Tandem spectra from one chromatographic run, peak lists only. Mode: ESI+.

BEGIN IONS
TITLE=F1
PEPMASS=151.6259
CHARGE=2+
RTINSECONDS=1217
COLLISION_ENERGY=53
151.626 100
58.065 84
59.073 44
128.623 14
114.128 9
84.081 8
60.081 7
74.060 6
END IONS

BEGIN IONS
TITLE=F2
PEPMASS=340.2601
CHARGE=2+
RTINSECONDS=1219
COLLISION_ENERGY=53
100.112 100
276.728 83
210.149 60
340.260 59
343.307 46
227.176 41
182.154 31
277.230 26
84.081 26
213.178 24
452.360 23
209.165 23
83.086 21
331.254 19
111.044 14
326.281 13
163.644 12
128.071 11
82.065 10
453.355 10
344.310 9
110.060 9
130.086 8
331.756 8
55.055 8
227.678 8
100.076 7
83.049 7
228.159 7
211.153 6
101.115 6
213.680 6
141.115 6
226.192 6
277.731 5
70.065 5
END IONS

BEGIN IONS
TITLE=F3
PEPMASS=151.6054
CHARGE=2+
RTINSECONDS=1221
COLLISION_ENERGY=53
58.065 100
59.073 54
128.623 17
114.128 12
60.081 9
84.081 9
74.060 7
END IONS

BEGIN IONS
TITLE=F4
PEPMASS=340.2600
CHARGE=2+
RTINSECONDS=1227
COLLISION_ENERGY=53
100.112 100
84.081 93
276.728 73
342.204 71
210.149 55
340.260 48
343.307 38
227.176 36
130.087 34
182.155 34
277.230 32
452.360 25
209.165 24
213.179 22
83.086 16
213.124 15
111.044 14
82.065 13
331.255 13
344.310 11
453.359 11
128.071 11
326.281 11
163.644 11
211.153 10
110.060 10
213.680 10
331.756 9
101.116 8
243.171 7
55.055 7
83.049 7
227.678 6
67.054 6
100.076 6
141.115 6
END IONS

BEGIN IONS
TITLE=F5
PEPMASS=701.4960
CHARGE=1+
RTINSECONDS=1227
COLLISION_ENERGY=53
701.495 100
77.944 6
70.065 4
78.056 4
491.433 3
428.066 3
128.954 3
109.958 2
417.733 2
77.940 2
254.766 2
336.084 2
347.330 2
END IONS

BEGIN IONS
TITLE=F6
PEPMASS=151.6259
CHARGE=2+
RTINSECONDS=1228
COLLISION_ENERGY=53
151.626 100
58.065 91
59.073 51
128.623 14
114.128 10
84.081 9
60.081 8
74.060 6
END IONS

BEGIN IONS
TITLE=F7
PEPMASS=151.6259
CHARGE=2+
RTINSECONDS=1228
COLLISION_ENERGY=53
58.065 100
151.626 91
59.073 51
128.623 14
114.128 11
60.081 9
84.081 9
74.060 7
129.125 5
END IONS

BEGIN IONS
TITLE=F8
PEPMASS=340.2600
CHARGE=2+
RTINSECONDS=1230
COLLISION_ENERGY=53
100.112 100
276.728 71
84.081 69
210.150 52
340.260 48
343.307 43
342.204 38
227.176 32
182.154 29
213.179 25
209.165 24
277.230 23
130.087 22
452.360 22
83.086 22
331.255 15
111.044 13
82.065 12
163.644 12
326.279 11
128.071 11
110.060 9
453.358 8
344.311 8
211.153 8
55.055 8
213.124 8
277.732 7
331.756 7
101.116 6
100.076 6
226.192 6
227.677 6
70.065 6
83.049 6
67.054 6
END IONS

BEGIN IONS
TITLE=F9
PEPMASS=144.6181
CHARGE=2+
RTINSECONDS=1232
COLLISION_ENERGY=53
144.618 100
121.615 54
58.065 45
59.073 16
122.117 7
60.081 7
84.081 5
86.097 4
72.081 3
128.107 3
END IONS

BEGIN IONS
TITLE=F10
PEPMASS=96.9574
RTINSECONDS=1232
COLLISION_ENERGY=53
56.965 100
END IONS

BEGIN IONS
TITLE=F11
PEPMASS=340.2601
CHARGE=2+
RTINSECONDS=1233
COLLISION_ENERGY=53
100.112 100
276.728 85
340.260 71
210.150 58
343.307 44
227.176 36
182.154 34
277.230 32
84.081 31
452.361 27
213.178 25
209.165 24
83.086 22
331.254 19
111.044 14
326.280 13
128.071 13
82.065 12
110.060 11
163.644 11
453.358 10
344.312 9
331.757 9
130.086 8
211.153 8
277.732 7
100.076 7
226.192 7
70.065 7
117.139 6
101.116 6
228.159 6
227.678 6
213.680 6
83.049 6
199.181 5
END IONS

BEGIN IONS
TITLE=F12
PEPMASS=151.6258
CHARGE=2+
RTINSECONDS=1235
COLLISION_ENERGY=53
151.626 100
58.065 87
59.073 47
128.623 13
114.128 10
84.081 8
60.081 8
74.060 6
END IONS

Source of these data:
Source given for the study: Mus musculus
Acquired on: Thermo Q Exactive Orbitrap
Sample: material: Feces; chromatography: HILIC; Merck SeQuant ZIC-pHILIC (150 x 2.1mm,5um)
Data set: Human to mouse microbiota transfer model demonstrates disease-modifying effects of the short-chain fatty acid biotherapy modified microbiota
